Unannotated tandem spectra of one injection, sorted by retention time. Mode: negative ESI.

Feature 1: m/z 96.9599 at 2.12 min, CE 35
m/z (Th)   Height
78.9587    0.27
79.9570    0.48
96.9598    1.00

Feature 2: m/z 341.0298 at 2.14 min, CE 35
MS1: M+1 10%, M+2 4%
m/z (Th)   Height
78.9587    0.07
96.9598    1.00
96.9693    0.25

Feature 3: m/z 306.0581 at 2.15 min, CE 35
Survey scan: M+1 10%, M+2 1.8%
m/z (Th)   Height
61.9881    1.00

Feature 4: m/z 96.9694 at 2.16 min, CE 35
m/z (Th)   Height
78.9587    0.55
79.9571    1.00

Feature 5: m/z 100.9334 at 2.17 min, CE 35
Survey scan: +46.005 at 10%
m/z (Th)   Height
53.5747    0.94
54.2333    0.87
55.6564    0.87
59.1191    1.00
68.5296    0.97

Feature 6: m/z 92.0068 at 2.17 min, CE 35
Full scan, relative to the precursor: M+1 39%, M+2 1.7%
m/z (Th)   Height
53.7128    0.93
64.5961    0.94
65.8628    0.94
66.7068    0.99
88.2124    0.94
88.4609    1.00

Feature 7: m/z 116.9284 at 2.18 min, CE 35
m/z (Th)   Height
73.0292    1.00
99.0084    0.06
99.9255    0.66
116.9282   0.52

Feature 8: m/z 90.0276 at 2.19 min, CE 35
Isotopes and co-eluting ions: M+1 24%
m/z (Th)   Height
54.1610    0.21
63.6059    0.21
70.6651    0.20
71.0135    0.31
73.6067    0.21
87.6442    0.20
90.0275    1.00

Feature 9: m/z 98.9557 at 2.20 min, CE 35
m/z (Th)   Height
50.0700    0.05
81.9528    0.47
97.0961    0.04
98.9555    1.00

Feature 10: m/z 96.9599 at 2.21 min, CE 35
m/z (Th)   Height
78.9587    0.22
79.9571    0.46
96.9598    1.00

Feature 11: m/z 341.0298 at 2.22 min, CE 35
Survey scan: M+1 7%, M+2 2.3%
m/z (Th)   Height
78.9587    0.08
96.9598    1.00
96.9693    0.23

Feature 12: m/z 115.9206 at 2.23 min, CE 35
m/z (Th)   Height
50.0336    0.17
55.0705    0.18
71.0135    1.00
86.9733    0.17
97.9311    0.29
99.9221    0.16
99.9254    0.96
115.9205   0.71

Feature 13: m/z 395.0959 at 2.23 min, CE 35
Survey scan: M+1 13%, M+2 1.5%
m/z (Th)   Height
108.0200   0.08
151.0258   1.00

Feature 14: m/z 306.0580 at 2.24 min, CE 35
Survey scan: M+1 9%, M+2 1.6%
m/z (Th)   Height
61.9881    1.00

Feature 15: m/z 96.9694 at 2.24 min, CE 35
m/z (Th)   Height
78.9587    0.47
79.9570    1.00

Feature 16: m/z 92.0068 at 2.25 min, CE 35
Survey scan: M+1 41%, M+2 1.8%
m/z (Th)   Height
55.5749    0.92
56.1144    0.87
58.0789    0.89
59.1666    0.93
63.2934    0.92
78.6542    1.00

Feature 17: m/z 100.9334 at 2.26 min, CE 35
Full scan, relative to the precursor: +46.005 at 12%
m/z (Th)   Height
53.8859    0.66
56.1964    0.73
56.2166    0.64
56.8446    0.75
57.0344    1.00
63.3061    0.68
66.1963    0.78
66.5873    0.70
70.2727    0.65
71.9245    0.67
90.3552    0.72
95.4789    0.80

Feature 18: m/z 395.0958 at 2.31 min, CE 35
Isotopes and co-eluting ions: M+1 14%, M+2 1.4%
m/z (Th)   Height
108.0200   0.08
151.0258   1.00

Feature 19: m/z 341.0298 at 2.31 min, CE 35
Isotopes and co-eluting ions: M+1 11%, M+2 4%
m/z (Th)   Height
78.9588    0.07
96.9598    1.00
96.9692    0.19

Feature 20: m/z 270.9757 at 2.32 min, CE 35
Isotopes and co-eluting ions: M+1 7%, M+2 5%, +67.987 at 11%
m/z (Th)   Height
96.9598    0.74
108.0200   0.25
151.0257   1.00

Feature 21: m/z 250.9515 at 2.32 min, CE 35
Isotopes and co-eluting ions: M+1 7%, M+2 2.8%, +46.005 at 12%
m/z (Th)   Height
62.0219    0.16
96.9599    0.29
98.9488    0.15
98.9557    0.70
109.9337   1.00
115.0032   0.23
125.0390   0.15
149.9607   0.21
149.9707   0.22
149.9797   0.22
149.9886   0.32
149.9984   0.30
150.0068   0.19
150.0183   0.77
150.0242   0.19
250.9510   0.37

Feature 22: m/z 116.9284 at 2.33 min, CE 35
m/z (Th)   Height
73.0292    0.48
99.9255    1.00
116.9282   0.85

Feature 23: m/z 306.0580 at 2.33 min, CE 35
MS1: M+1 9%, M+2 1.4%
m/z (Th)   Height
61.9881    1.00

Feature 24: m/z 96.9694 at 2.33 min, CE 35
m/z (Th)   Height
78.9587    0.43
79.9571    1.00

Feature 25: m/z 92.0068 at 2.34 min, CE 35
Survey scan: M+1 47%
m/z (Th)   Height
55.4256    0.84
56.7113    0.83
56.7424    1.00
65.0270    0.92
67.5157    0.89

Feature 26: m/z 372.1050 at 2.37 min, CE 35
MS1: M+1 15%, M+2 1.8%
m/z (Th)   Height
128.0350   1.00

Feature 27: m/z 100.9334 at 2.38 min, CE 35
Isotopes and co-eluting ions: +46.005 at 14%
m/z (Th)   Height
52.5862    0.78
54.4297    0.81
57.0343    1.00
59.1632    0.81
63.2462    0.82
71.7075    0.76
74.1721    0.76
94.2464    0.84

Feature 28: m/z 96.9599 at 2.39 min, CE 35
m/z (Th)   Height
78.9587    0.21
79.9571    0.49
96.9598    1.00

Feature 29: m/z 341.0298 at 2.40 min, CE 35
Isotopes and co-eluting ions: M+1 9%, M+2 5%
m/z (Th)   Height
78.9587    0.06
96.9598    1.00
96.9693    0.20

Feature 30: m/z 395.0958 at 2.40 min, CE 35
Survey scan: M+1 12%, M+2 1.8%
m/z (Th)   Height
108.0200   0.08
151.0258   1.00

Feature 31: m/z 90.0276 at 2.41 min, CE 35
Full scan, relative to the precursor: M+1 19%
m/z (Th)   Height
71.0136    0.16
90.0275    1.00

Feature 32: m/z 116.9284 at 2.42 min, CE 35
m/z (Th)   Height
73.0292    0.45
99.9255    1.00
116.9282   0.79

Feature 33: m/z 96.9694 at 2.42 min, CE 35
m/z (Th)   Height
78.9587    0.42
79.9570    1.00

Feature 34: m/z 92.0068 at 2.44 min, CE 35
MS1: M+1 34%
m/z (Th)   Height
50.0756    0.89
62.8257    0.80
67.4018    0.88
74.8253    1.00
86.8347    0.91

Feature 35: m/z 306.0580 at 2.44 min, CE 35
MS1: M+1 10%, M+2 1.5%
m/z (Th)   Height
61.9881    1.00

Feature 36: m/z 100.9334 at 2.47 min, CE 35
m/z (Th)   Height
53.9376    1.00
78.0506    0.78
83.1040    0.86
93.0315    0.74

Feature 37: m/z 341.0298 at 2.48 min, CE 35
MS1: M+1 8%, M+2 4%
m/z (Th)   Height
78.9587    0.06
96.9598    1.00
96.9693    0.17

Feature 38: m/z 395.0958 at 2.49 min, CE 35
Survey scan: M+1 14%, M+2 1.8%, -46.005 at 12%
m/z (Th)   Height
108.0200   0.08
151.0258   1.00

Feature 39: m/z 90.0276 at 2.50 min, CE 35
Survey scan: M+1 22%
m/z (Th)   Height
61.9699    0.16
71.0135    0.39
90.0274    1.00

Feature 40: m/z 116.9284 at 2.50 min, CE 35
m/z (Th)   Height
73.0292    0.34
99.9255    1.00
116.9282   0.79

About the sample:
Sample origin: Homo sapiens
Instrument: Thermo Fusion Tribrid Orbitrap
Study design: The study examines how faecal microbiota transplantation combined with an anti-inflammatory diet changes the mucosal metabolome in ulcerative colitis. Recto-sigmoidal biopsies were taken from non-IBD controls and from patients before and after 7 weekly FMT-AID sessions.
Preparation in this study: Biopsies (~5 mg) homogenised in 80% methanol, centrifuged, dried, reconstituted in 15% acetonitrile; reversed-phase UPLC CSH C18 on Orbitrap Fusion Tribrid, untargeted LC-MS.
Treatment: none (non-IBD control)
Clinical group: non-IBD control
Material: colon biopsy
This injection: chromatography: Reversed phase; ACQUITY UPLC CSH C18 (100 x 1 mm, 1.7 um)
Study: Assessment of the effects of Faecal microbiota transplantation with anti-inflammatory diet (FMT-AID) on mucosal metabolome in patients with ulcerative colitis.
